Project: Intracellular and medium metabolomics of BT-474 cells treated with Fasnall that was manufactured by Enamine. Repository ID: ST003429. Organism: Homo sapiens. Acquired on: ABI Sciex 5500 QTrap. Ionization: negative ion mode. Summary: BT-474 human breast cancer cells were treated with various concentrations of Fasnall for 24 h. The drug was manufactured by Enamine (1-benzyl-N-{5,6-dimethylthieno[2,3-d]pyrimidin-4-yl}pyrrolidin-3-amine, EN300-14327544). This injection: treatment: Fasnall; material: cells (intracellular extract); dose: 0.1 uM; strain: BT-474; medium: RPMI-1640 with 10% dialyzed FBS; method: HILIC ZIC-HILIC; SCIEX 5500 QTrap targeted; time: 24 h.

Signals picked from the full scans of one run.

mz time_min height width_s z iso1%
269.249 0.74 2.3e3 3 - -
269.249 1.09 2.4e3 4 - -
269.249 1.40 2.6e4 19 - -
255.230 1.50 5.1e5 21 - -
253.217 1.58 9.0e4 22 - -
227.202 1.60 3.3e4 20 - -
78.960 1.60 2.0e4 8 - -
78.960 1.61 2.4e4 6 - -
78.960 1.61 1.6e4 6 - -
93.035 1.63 3.5e5 4 - -
195.045 1.63 1.9e5 5 - -
88.052 1.70 7.6e4 12 - -
78.960 2.58 4.6e2 5 - -
93.035 2.74 1.7e6 4 - -
195.045 2.74 1.1e6 4 - -
88.052 2.76 2.5e6 4 - -
59.014 2.76 9.2e5 111 - -
73.030 2.76 7.4e5 4 - -
78.960 2.76 4.3e4 5 - -
78.960 2.78 3.7e4 7 - -
78.960 2.80 4.7e4 6 - -
71.014 2.96 3.0e5 19 - -
87.009 2.96 1.9e5 18 - -
78.960 3.46 2.9e3 5 - -
44.998 3.76 8.8e5 120 - -
147.045 3.83 7.2e5 19 - -
78.960 3.83 1.0e3 6 - -
78.960 3.85 1.5e3 4 - -
78.960 3.85 1.2e3 7 - -
78.960 3.93 2.5e3 4 - -
78.960 3.94 8.5e2 9 - -
78.960 3.98 1.0e3 5 - -
78.960 4.04 6.2e2 5 - -
87.009 4.08 1.5e3 4 - -
78.960 4.13 1.0e3 18 - -
78.960 4.25 6.2e2 5 - -
87.009 4.27 1.8e3 6 - -
78.960 4.29 3.1e3 3 - -
78.960 4.32 3.7e3 4 - -
408.011 4.38 7.4e2 7 - -
78.960 4.58 4.3e3 2 - -
408.011 4.60 2.2e3 11 - -
408.011 4.65 9.1e3 4 - -
408.011 4.70 2.0e4 7 - -
78.960 4.72 5.1e4 11 - -
408.011 4.73 2.3e4 3 - -
408.011 4.80 1.7e4 3 - -
78.960 4.85 2.7e4 3 - -
408.011 4.87 3.6e3 3 - -
408.011 4.91 1.3e4 7 - -
78.960 4.95 2.1e5 6 - -
78.960 4.98 3.0e5 4 - -
408.011 5.01 1.8e3 6 - -
78.960 5.03 3.5e5 5 - -
408.011 5.04 2.5e4 8 - -
78.960 5.07 2.8e5 4 - -
408.011 5.11 9.0e3 4 - -
408.011 5.11 2.4e3 4 - -
78.960 5.17 3.7e4 4 - -
408.011 5.17 2.9e3 5 - -
87.009 5.24 1.8e5 20 - -
78.960 5.27 1.1e3 3 - -
78.960 5.37 5.3e3 7 - -
408.011 5.39 3.4e3 3 - -
78.960 5.44 2.3e4 4 - -
78.960 5.46 2.5e4 8 - -
408.011 5.49 3.8e4 4 - -
78.960 5.51 8.6e4 4 - -
78.960 5.53 1.1e5 4 - -
408.011 5.55 6.5e4 3 - -
78.960 5.56 2.2e5 4 - -
408.011 5.56 8.3e4 3 - -
408.011 5.60 9.4e4 4 - -
78.960 5.62 2.4e5 6 - -
408.011 5.63 9.9e4 4 - -
79.957 5.65 1.0e3 11 - -
78.960 5.67 1.5e5 4 - -
408.011 5.67 6.4e4 4 - -
78.960 5.70 1.1e5 4 - -
78.960 5.74 5.1e4 4 - -
408.011 5.74 1.6e4 6 - -
78.960 5.79 1.3e4 4 - -
408.011 5.91 3.6e3 4 - -
78.960 5.93 3.0e3 5 - -
408.011 5.93 2.2e3 8 - -
120.012 5.97 4.2e4 44 - -
79.957 5.97 2.0e3 13 - -
408.011 5.99 2.5e3 4 - -
78.960 6.01 5.3e3 10 - -
408.011 6.09 7.2e3 5 - -
272.900 6.11 7.7e5 12 - -
78.960 6.11 4.8e4 6 - -
408.011 6.11 7.0e3 8 - -
78.960 6.13 5.8e4 8 - -
78.960 6.16 6.6e4 7 - -
88.040 6.19 9.7e5 9 - -
408.011 6.19 4.8e3 11 - -
88.040 6.27 4.4e6 14 - -
78.960 6.27 1.4e5 9 - -
408.011 6.27 6.4e4 9 - -
87.009 6.27 4.6e4 14 - -
88.040 6.33 4.3e6 7 - -
78.960 6.33 3.4e5 11 - -
408.011 6.33 9.7e4 10 - -
102.056 6.39 1.3e7 13 - -
128.035 6.39 7.5e6 12 - -
78.960 6.42 3.0e5 6 - -
408.011 6.44 1.3e5 12 - -
78.960 6.46 1.8e5 5 - -
79.957 6.48 1.1e7 13 - -
408.011 6.50 2.7e4 4 - -
78.960 6.56 2.6e4 5 - -
88.040 6.63 7.0e6 9 - -
115.004 6.63 2.3e6 7 - -
88.040 6.67 6.2e6 11 - -
78.960 6.67 1.0e4 6 - -
115.004 6.69 1.8e6 4 - -
71.014 6.71 1.9e5 6 - -
87.009 6.71 1.0e4 17 - -
408.011 6.71 1.7e3 5 - -
120.012 6.77 1.5e4 7 - -
78.960 6.83 3.6e3 7 - -
73.033 6.89 4.5e5 10 - -
99.009 6.91 5.3e4 11 - -
78.960 6.91 4.2e3 7 - -
71.014 6.93 3.7e4 5 - -
78.960 6.96 3.2e3 5 - -
88.040 7.00 3.1e5 8 - -
71.014 7.00 4.1e4 5 - -
78.960 7.02 2.9e3 5 - -
88.040 7.04 1.6e5 5 - -
71.014 7.05 5.1e4 7 - -
78.960 7.17 5.4e3 5 - -
408.011 7.17 1.8e3 10 - -
120.012 7.20 1.9e4 14 - -
74.007 7.22 5.1e3 13 - -
120.012 7.24 4.1e4 5 - -
78.960 7.24 5.2e3 21 - -
115.004 7.28 2.1e5 5 - -
115.004 7.47 7.6e6 11 - -
71.014 7.47 3.4e6 12 - -
71.014 7.47 7.3e5 12 - -
79.957 7.47 7.4e3 5 - -
408.011 7.58 3.1e3 5 - -
78.960 7.60 1.6e3 5 - -
408.011 7.62 3.4e3 10 - -
408.011 7.65 3.5e3 4 - -
88.040 7.71 3.7e4 5 - -
78.960 7.71 2.9e3 6 - -
408.011 7.77 1.1e3 5 - -
87.009 7.94 8.8e3 20 - -
408.011 7.94 7.5e3 8 - -
426.020 7.96 5.0e3 10 - -
78.960 7.96 2.4e3 9 - -
408.011 8.00 9.4e3 6 - -
408.011 8.09 2.1e3 11 - -
408.011 8.15 1.3e3 5 - -
408.011 8.60 2.5e2 4 - -
408.011 8.74 1.2e2 4 - -
173.009 8.78 8.4e5 17 - -
111.009 8.80 7.6e6 23 - -
408.011 9.13 1.2e2 3 - -
131.083 12.83 1.9e6 17 - -
156.078 12.83 1.1e5 18 - -
